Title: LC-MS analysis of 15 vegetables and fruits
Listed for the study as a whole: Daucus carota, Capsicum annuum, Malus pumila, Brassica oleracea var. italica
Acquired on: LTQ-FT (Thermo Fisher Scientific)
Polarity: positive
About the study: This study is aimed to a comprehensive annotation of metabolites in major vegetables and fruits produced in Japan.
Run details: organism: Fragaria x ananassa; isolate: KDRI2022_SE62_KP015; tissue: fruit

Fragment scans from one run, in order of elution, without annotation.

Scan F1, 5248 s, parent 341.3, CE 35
325.2 999
307.2 67
301.2 24
255.1 29
249.2 31
247.2 36
123.0 27
109.0 22

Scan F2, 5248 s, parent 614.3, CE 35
600.5 157
597.0 999
595.9 916
587.1 131
586.2 221
582.5 144
579.5 176
578.8 302
573.4 779
572.3 907
568.2 235
554.5 134
521.2 137
513.7 137
449.6 160
440.1 171
433.0 140
409.6 516
385.3 116
367.3 307
361.2 123
358.9 164
344.2 115
322.3 160
312.0 150
309.2 169
275.3 195
179.2 133

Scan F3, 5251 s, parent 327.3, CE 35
311.1 50
310.2 999
297.2 23
292.2 43
282.2 76
250.3 99
228.1 52
227.2 21
214.0 37
213.1 29
199.4 26
155.9 26
155.0 23
144.1 22
143.1 20
129.8 27
129.0 22
97.0 23

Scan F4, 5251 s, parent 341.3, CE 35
325.2 999
307.3 53
247.2 31
123.1 26
109.0 21

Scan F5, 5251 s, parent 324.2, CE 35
268.2 999
212.1 34

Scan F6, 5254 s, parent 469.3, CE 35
469.2 57
453.4 123
451.3 999
439.4 81
433.4 158
431.2 84
428.1 234
425.4 192
423.3 748
411.5 77
410.5 151
409.1 178
408.4 68
405.3 122
395.5 183
393.2 88
387.3 168
367.3 75
363.3 85
351.2 142
341.2 114
313.1 89
301.4 101
256.9 72
209.1 79
201.2 117
193.1 114
156.0 60

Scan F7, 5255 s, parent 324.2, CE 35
268.1 999
212.0 33

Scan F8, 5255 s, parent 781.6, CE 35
763.4 999
745.6 318
745.0 111
719.9 101
632.6 56
617.4 60
577.5 55
563.7 51
561.5 50
555.5 56
554.4 55
535.4 72
451.4 102
445.2 57
433.4 319
423.4 87
405.3 253
395.5 119
389.5 305
387.5 135
357.3 55
345.2 59
333.2 94
321.4 54
313.3 52
295.3 59
253.2 79
239.2 67

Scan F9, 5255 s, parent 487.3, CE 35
471.1 110
470.2 999
454.0 42
452.2 87
447.0 23
443.3 64
442.2 265
441.0 25
439.3 50
430.3 21
424.5 99
423.9 58
406.5 126
403.6 40
402.5 29
401.6 25
357.3 22
340.5 51
337.1 31
306.9 50
293.2 28
265.2 39
210.9 39
209.1 34
203.7 23
196.8 39

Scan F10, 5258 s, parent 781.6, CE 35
763.5 999
745.6 350
735.4 143
719.6 339
717.6 119
563.4 78
557.3 59
531.3 50
489.7 53
451.4 261
449.2 81
437.2 49
433.3 717
423.6 102
415.2 47
407.2 72
405.5 126
395.6 72
395.0 62
389.5 277
387.3 163
363.4 62
351.4 61
349.5 90
339.6 49
309.5 88
295.2 63
253.3 53

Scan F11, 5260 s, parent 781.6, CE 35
763.4 999
749.4 75
745.5 422
735.3 97
719.6 449
717.8 41
717.1 122
545.6 39
543.0 70
531.6 99
451.4 197
449.5 38
433.4 637
423.5 153
405.4 483
395.5 47
393.6 46
389.4 447
387.2 240
385.5 38
359.5 39
331.3 95
313.3 79
311.3 65
299.3 69
291.1 53
249.2 57
229.0 39

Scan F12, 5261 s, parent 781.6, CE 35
764.6 858
763.6 475
746.6 999
745.7 210
740.9 97
736.5 149
720.7 220
719.9 377
718.8 232
708.4 107
707.2 136
693.1 95
678.7 108
654.5 110
648.8 123
644.6 122
452.5 197
451.4 413
434.4 542
433.4 267
406.4 327
405.4 612
396.3 172
390.3 174
388.7 142
387.2 361
317.2 97
277.4 121

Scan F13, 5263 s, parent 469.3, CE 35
461.0 66
453.2 91
452.4 999
451.7 136
445.0 44
439.2 41
435.4 40
434.4 68
429.3 60
426.6 42
424.5 435
416.3 35
410.5 75
408.6 118
406.3 40
393.3 43
381.3 51
340.3 50
330.0 44
325.8 80
290.3 36
289.2 41
282.1 55
252.6 69
243.3 39
229.0 43
202.2 42
191.3 48

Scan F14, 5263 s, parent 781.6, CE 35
764.4 999
763.5 516
746.6 288
745.9 236
736.5 76
720.7 452
718.5 256
679.4 64
452.3 241
451.4 205
434.5 154
433.3 742
423.6 105
406.4 169
405.3 379
395.7 67
393.4 72
390.4 135
389.3 457
388.6 151
387.4 179
379.1 80
339.0 80
335.4 58
331.3 63
312.3 58
263.9 70
231.0 108

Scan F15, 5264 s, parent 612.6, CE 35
595.3 843
594.5 808
571.5 999
570.2 211
567.4 473
566.1 204
563.1 263
560.3 148
551.3 208
545.4 184
535.3 140
518.4 145
508.1 161
499.6 152
493.4 170
454.3 119
425.3 168
403.2 115
369.4 171
367.2 320
359.2 110
357.0 263
355.2 272
305.3 311
297.1 132
277.4 123
269.1 132
237.2 214

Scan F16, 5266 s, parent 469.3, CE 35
452.3 813
451.4 59
450.5 51
439.5 60
438.8 116
434.4 85
428.7 68
426.5 92
424.3 999
411.4 70
406.2 174
400.2 72
388.3 50
382.4 54
366.2 50
350.4 108
332.9 89
326.5 87
281.4 64
270.5 47
266.2 59
242.2 83
231.3 71
222.9 57
213.2 45
189.1 65
175.1 63
173.2 72

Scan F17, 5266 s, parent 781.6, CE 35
764.6 999
763.7 377
746.7 361
745.6 242
720.5 475
719.5 129
718.5 155
452.4 215
451.4 267
434.3 489
433.5 562
423.2 194
406.3 320
405.4 584
395.2 130
390.5 315
389.6 243
388.7 202
387.3 215
381.5 117
336.4 79
313.1 79
309.4 96
295.5 95
281.6 78
269.3 90
259.0 98
249.2 115

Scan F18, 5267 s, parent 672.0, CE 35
655.4 321
654.6 155
653.5 999
626.3 591
607.5 258
605.0 166
585.5 256
576.4 163
567.4 213
552.3 195
535.2 214
531.6 170
525.4 503
524.5 302
516.0 257
499.4 287
485.5 175
483.5 173
482.1 164
465.4 505
423.4 160
412.9 408
409.4 418
387.2 170
365.4 176
355.2 271
343.5 166
295.1 163

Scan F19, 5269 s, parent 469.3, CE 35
453.5 144
452.6 665
452.0 427
447.1 162
446.4 50
442.8 63
434.3 108
426.4 200
424.3 999
421.4 162
409.4 111
408.5 90
406.4 240
396.1 149
381.3 67
336.3 50
327.0 52
296.0 63
273.1 60
262.3 107
251.2 74
250.1 52
248.6 68
247.4 56
218.1 81
192.4 56
189.1 66
148.6 71

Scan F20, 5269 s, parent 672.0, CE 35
655.7 452
654.5 120
653.4 999
643.2 197
639.9 173
636.5 294
635.5 287
629.9 232
625.4 191
586.3 98
583.6 86
572.3 112
571.6 124
534.0 185
524.4 99
511.6 133
495.3 90
491.4 147
483.2 240
471.4 140
457.3 142
455.4 172
422.1 180
397.2 147
396.2 87
393.4 188
365.2 201
325.2 97

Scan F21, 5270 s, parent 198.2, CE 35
180.1 314
170.0 109
163.0 161
156.1 116
135.1 93
128.1 280
125.0 175
124.0 103
123.1 81
120.9 353
114.0 258
111.0 255
109.0 150
107.0 544
100.0 324
97.0 999
95.9 83
95.0 474
92.9 373
85.9 110
85.2 97
82.9 932
80.8 433
78.9 211
71.9 164
70.9 114
68.8 358
66.9 152

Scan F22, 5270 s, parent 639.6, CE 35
622.3 237
621.5 999
612.0 89
611.3 270
607.5 140
595.6 112
591.4 96
579.4 203
550.9 85
531.0 97
526.1 90
509.4 144
493.4 155
451.3 160
439.5 126
435.4 106
407.7 108
406.9 536
390.5 80
389.2 679
387.5 97
386.6 109
371.3 491
369.1 81
341.4 95
254.1 107
221.1 196
187.1 86

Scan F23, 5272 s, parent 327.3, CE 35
311.2 28
310.2 999
309.3 47
297.3 23
293.3 23
292.1 38
282.3 130
254.2 21
250.2 76
228.2 39
227.4 45
214.2 53
213.2 28
158.0 24
156.9 20
143.0 38
128.9 30
122.9 21
96.9 25

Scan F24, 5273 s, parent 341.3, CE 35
325.2 999
307.2 51
301.3 20
249.4 25
247.2 28
123.1 37
111.0 22
109.0 23

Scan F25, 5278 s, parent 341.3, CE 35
325.2 999
307.3 65
301.3 22
249.3 22
151.1 22
109.0 32

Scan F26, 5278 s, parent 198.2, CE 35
180.1 367
170.1 199
163.1 204
156.0 114
142.1 140
139.0 121
135.0 161
128.0 279
125.0 212
121.0 584
113.9 464
111.0 509
110.0 113
109.0 109
107.0 535
99.7 452
97.0 970
94.9 423
92.9 579
85.9 171
82.9 999
81.8 123
80.9 609
78.9 215
71.9 220
70.9 177
68.8 511
66.8 137

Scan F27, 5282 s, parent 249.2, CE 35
231.1 222
219.1 24
206.8 34
205.2 23
203.1 44
193.0 29
189.0 32
175.0 70
173.0 999
137.1 22
135.0 53
116.9 86
114.8 381
100.8 75

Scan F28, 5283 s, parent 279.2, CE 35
261.1 999
243.3 740
237.0 134
235.1 132
223.2 290
221.1 144
219.1 106
209.1 246
195.2 273
187.1 154
181.1 121
179.1 148
177.1 165
173.1 156
166.9 206
165.0 155
163.1 104
161.1 112
151.0 209
148.9 223
147.1 112
137.0 275
135.0 111
123.0 261
121.0 118
109.0 168
94.9 372
80.9 113

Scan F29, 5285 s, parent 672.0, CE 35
654.8 192
654.0 192
653.2 999
648.9 97
640.2 138
636.1 119
631.3 170
613.6 280
608.1 89
598.2 153
597.3 104
588.7 130
579.4 87
575.4 82
531.6 106
523.1 97
511.5 83
468.3 109
438.2 88
431.1 119
413.1 80
411.9 110
409.2 86
381.4 93
353.1 71
347.5 129
313.3 99
309.3 84

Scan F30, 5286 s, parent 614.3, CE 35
597.0 707
596.3 674
595.2 793
590.8 239
579.5 446
573.3 395
572.2 999
567.7 282
556.8 192
555.3 229
550.4 212
530.5 176
525.3 604
498.5 264
482.7 259
461.4 227
455.6 243
441.1 208
440.0 261
431.3 230
417.0 336
400.0 235
385.4 227
381.2 197
333.2 231
264.1 255
189.0 179
175.3 182

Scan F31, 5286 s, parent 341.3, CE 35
325.2 999
307.2 60
255.1 22
249.3 40
109.0 32

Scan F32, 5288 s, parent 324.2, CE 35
268.2 999
212.1 26

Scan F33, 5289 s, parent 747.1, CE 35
746.7 178
729.2 580
728.4 999
723.8 188
716.5 375
703.5 374
685.3 186
673.7 162
659.4 246
658.2 394
615.5 252
605.3 244
602.1 170
582.0 169
580.0 203
574.1 343
555.6 287
539.3 155
535.8 257
485.5 164
461.5 279
375.9 177
345.2 269
314.4 159
281.2 304
267.0 176
237.3 238
234.9 167

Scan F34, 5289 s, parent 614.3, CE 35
597.4 321
596.3 106
595.5 999
593.7 268
578.4 251
573.4 418
572.3 746
565.4 257
553.3 142
550.2 113
530.4 139
528.1 107
519.0 221
504.1 166
497.3 153
484.2 337
451.6 119
439.3 101
437.4 102
423.6 121
422.2 99
375.1 134
347.6 117
311.1 131
284.4 123
257.2 137
237.1 129
219.3 194

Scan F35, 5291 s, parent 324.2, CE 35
268.1 999
212.1 36

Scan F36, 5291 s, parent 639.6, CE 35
622.3 335
621.3 999
611.5 374
602.4 118
579.6 171
551.4 96
549.6 98
548.6 144
513.4 114
507.7 111
481.3 170
478.9 164
449.1 108
447.2 99
439.6 121
432.8 142
429.6 187
409.3 137
407.2 142
405.9 107
389.3 527
386.9 229
379.4 223
371.1 251
369.3 96
339.0 101
322.8 94
229.0 102

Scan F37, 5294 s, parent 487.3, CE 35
487.4 52
471.3 31
470.4 999
469.8 154
452.2 186
447.0 70
442.2 680
434.2 36
432.3 41
429.8 31
426.3 29
425.3 56
424.5 253
421.2 76
406.5 59
395.1 25
376.3 35
375.5 26
351.3 28
346.5 31
326.1 29
321.5 39
305.3 32
265.1 27
237.2 33
189.1 25
182.1 30
146.8 25

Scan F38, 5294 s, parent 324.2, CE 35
268.2 999
212.0 34

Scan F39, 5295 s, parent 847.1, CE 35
828.7 525
811.0 281
792.5 342
787.6 473
781.8 867
779.6 321
769.0 327
757.4 883
747.1 628
737.1 662
735.4 354
734.7 971
717.1 999
715.5 846
711.5 317
646.5 526
626.2 573
623.1 496
599.5 360
586.4 884
573.7 536
518.9 556
512.9 905
495.3 823
490.3 687
448.7 354
339.0 412
322.0 487

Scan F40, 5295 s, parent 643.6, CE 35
626.2 536
625.3 999
612.1 173
607.3 247
600.4 173
594.0 306
578.0 185
569.3 172
525.7 454
515.4 181
463.0 288
451.1 265
446.3 228
439.4 240
427.2 208
423.3 227
417.2 259
409.3 247
395.3 312
389.9 257
341.3 333
335.2 662
312.2 248
309.0 392
287.0 172
260.2 250
254.2 186
252.8 232

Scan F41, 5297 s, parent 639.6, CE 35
622.6 94
621.4 999
611.6 226
603.5 98
593.0 179
579.6 122
567.5 123
552.6 128
549.0 112
509.1 160
483.7 92
477.4 228
451.4 108
448.2 112
429.9 103
421.1 109
409.4 96
407.1 409
405.3 125
389.3 843
388.6 115
371.1 463
369.4 215
365.2 157
319.3 139
287.1 250
249.1 177
221.5 127

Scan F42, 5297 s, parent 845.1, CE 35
814.6 839
801.3 302
789.7 356
787.0 614
768.6 248
765.7 814
759.8 272
744.7 343
726.6 500
703.0 999
691.5 475
633.5 724
613.7 476
592.3 701
552.4 679
547.2 409
511.3 250
411.3 521
381.0 369
369.3 339
359.3 558
345.4 255
337.5 358
324.1 368
307.2 335
304.3 332
279.2 527
270.3 591

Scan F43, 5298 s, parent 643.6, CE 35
643.5 245
625.9 464
625.1 999
624.3 187
614.9 202
608.3 252
597.2 294
590.4 186
581.3 261
551.5 181
496.1 379
489.3 222
457.2 164
453.3 275
441.1 233
429.5 174
421.5 165
397.3 164
379.1 181
371.2 188
365.2 171
355.2 317
339.3 270
335.6 262
310.8 227
287.4 193
251.3 168
247.2 212

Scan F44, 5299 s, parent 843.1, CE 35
824.6 999
809.1 475
789.4 253
781.4 377
763.3 335
757.1 188
756.4 252
755.3 240
750.1 326
738.7 917
657.8 454
652.5 519
624.4 303
619.2 515
600.5 186
534.3 244
512.1 540
507.7 458
498.1 228
463.7 222
447.1 209
395.3 235
372.9 282
358.9 345
351.1 310
335.1 180
295.5 268
238.7 187

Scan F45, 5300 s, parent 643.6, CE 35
643.9 136
627.5 177
626.3 451
625.6 138
625.0 999
601.7 183
599.3 426
597.1 406
591.6 128
580.4 168
562.4 226
545.2 159
536.0 123
513.2 132
511.4 241
495.2 108
455.3 113
453.5 390
442.1 115
440.3 183
421.3 162
409.6 344
351.4 360
339.0 221
337.6 349
275.2 119
272.5 164
265.3 154

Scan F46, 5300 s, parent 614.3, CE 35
597.7 349
597.0 999
595.9 719
585.4 608
579.2 164
572.2 657
570.8 158
565.2 164
561.1 423
557.9 223
555.3 393
542.2 223
537.0 146
500.6 161
465.2 151
461.7 185
443.5 175
414.8 223
389.5 269
382.5 189
370.7 251
323.0 270
310.3 296
306.9 165
298.4 195
255.3 318
227.0 143
191.1 138

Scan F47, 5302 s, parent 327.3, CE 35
310.2 999
300.1 20
292.2 51
282.3 88
250.3 46
249.2 35
234.0 36
233.0 22
228.1 45
216.1 49
215.1 22
214.2 44
213.1 34
156.0 24
129.0 26
109.0 22

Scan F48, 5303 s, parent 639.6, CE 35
622.3 110
621.5 999
611.3 425
603.6 120
593.6 132
583.0 128
579.1 119
567.7 68
553.4 69
541.5 76
537.8 72
525.6 110
465.4 72
459.3 127
437.2 77
431.2 82
406.8 560
393.1 81
389.3 642
379.6 79
371.4 197
369.2 144
341.3 70
306.3 91
295.2 113
286.9 110
219.0 92
201.0 68

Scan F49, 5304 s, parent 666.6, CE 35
649.2 413
648.5 999
647.4 235
630.5 253
628.1 288
626.2 546
625.3 376
622.7 461
620.9 293
619.7 312
609.5 200
602.5 249
573.1 249
563.9 186
551.9 439
534.7 209
518.2 239
503.7 279
501.3 211
497.5 210
490.4 243
443.2 204
425.7 306
397.3 187
388.8 202
344.2 199
336.6 244
321.6 314

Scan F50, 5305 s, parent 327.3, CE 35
310.2 999
297.0 24
292.3 39
282.3 103
250.2 61
249.1 41
228.2 52
216.0 24
214.1 36
213.1 21
143.9 24
130.0 32
129.0 25

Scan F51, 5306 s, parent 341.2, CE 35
325.2 999
307.2 53
301.0 28
298.2 20
297.2 24
247.3 28
123.0 30
109.0 20
